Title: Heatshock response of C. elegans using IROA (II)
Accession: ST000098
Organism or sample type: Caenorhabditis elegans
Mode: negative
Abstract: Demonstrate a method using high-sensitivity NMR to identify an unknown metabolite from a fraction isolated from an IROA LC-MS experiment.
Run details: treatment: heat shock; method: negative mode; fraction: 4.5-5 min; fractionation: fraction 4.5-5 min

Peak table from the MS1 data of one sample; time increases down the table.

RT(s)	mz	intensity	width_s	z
718	505.3113	1.7e5	9	-
718	504.3081	1.5e5	7	-
718	527.3846	1.0e5	7	-
718	526.3815	1.0e5	7	-
718	506.3141	1.0e5	7	1
718	528.3881	8.7e4	7	1
718	525.3782	8.6e4	7	-
718	524.3747	6.4e4	6	-
718	523.3714	3.3e4	6	-
718	111.0087	2.7e4	6	-
718	503.2377	2.1e4	8	-
720	436.2535	1.2e5	20	-
720	200.9540	1.1e5	10	-
720	455.3169	6.3e4	17	-
720	624.9147	5.2e4	10	-
720	456.3200	5.1e4	13	-
720	202.9510	3.3e4	11	-
721	598.9153	1.5e5	10	-
721	454.3137	6.4e4	13	-
721	437.2560	5.8e4	20	1
721	453.3102	4.6e4	22	-
722	435.2501	1.4e5	21	-
722	91.0015	4.6e4	43	-
722	600.9122	3.9e4	10	-
722	452.3073	3.2e4	16	-
722	626.9109	2.9e4	21	-
722	111.0087	2.9e4	16	-
722	257.1386	2.2e4	124	-
723	119.0361	4.5e4	21	-
724	339.1988	1.1e5	16	1
724	270.1701	2.4e4	6	-
724	239.1280	2.1e4	28	-
726	576.9334	4.9e5	6	1
726	530.9278	3.6e5	6	1
726	297.2424	1.8e5	6	1
726	132.9913	7.8e4	7	-
726	162.9823	3.4e4	37	-
726	293.2112	2.9e4	10	-
726	125.0353	2.1e4	55	-
727	692.9426	5.0e4	7	-
727	614.8863	3.8e4	5	-
727	525.3010	2.4e4	8	-
728	307.1938	6.6e4	6	-
728	524.2966	3.0e4	6	-
728	351.1760	2.7e4	29	-
729	321.2094	3.6e4	5	-
729	632.9174	2.8e4	5	-
732	337.2043	5.4e5	5	1
732	117.9188	2.4e4	46	-
733	493.3114	1.3e5	15	1
733	492.3079	1.3e5	15	-
733	116.9206	9.7e4	54	-
733	119.9239	4.5e4	39	-
733	511.3717	2.2e4	12	-
734	507.2904	5.2e4	6	-
734	262.1439	3.6e4	12	-
734	339.2529	2.8e4	65	-
734	111.0087	2.7e4	12	-
734	173.9256	2.1e4	18	-
735	112.9819	1.3e5	26	-
735	506.2872	4.4e4	6	-
735	106.0413	3.3e4	9	-
738	112.9721	8.9e4	17	-
738	91.0128	3.7e4	18	-
738	285.2425	2.1e4	27	-
739	257.2113	6.9e4	69	-
739	414.2749	3.7e4	5	-
739	772.5748	2.0e4	46	-
740	112.9816	1.3e5	31	-
740	514.3815	8.5e4	6	-
740	118.0409	7.6e4	16	-
740	513.3780	6.5e4	7	-
740	515.3850	6.3e4	7	-
740	512.3748	4.3e4	7	-
740	516.3881	4.2e4	6	-
740	328.2480	3.7e4	13	-
740	495.3177	3.1e4	5	-
740	145.9231	2.4e4	39	-
743	674.9113	4.0e5	7	1
743	200.9538	9.2e4	7	-
743	482.9269	8.4e4	11	-
743	132.9230	6.7e4	46	-
743	744.8954	4.8e4	9	-
743	72.1040	4.6e4	5	-
743	202.9509	3.9e4	9	-
744	366.9386	1.7e5	9	-
744	742.8985	1.3e5	7	-
744	368.9356	5.9e4	10	-
745	439.3779	3.1e4	37	-
745	387.1132	2.0e4	50	-
747	319.1860	3.4e4	6	-
748	365.1914	6.4e4	9	-
748	119.0360	3.7e4	13	-
750	381.2303	3.1e5	6	-
751	664.8823	1.9e5	6	-
751	666.8795	1.1e5	6	-
751	758.8685	4.2e4	7	-
751	692.8771	3.9e4	6	-
753	690.8814	5.8e4	6	-
755	90.9946	2.6e4	35	-
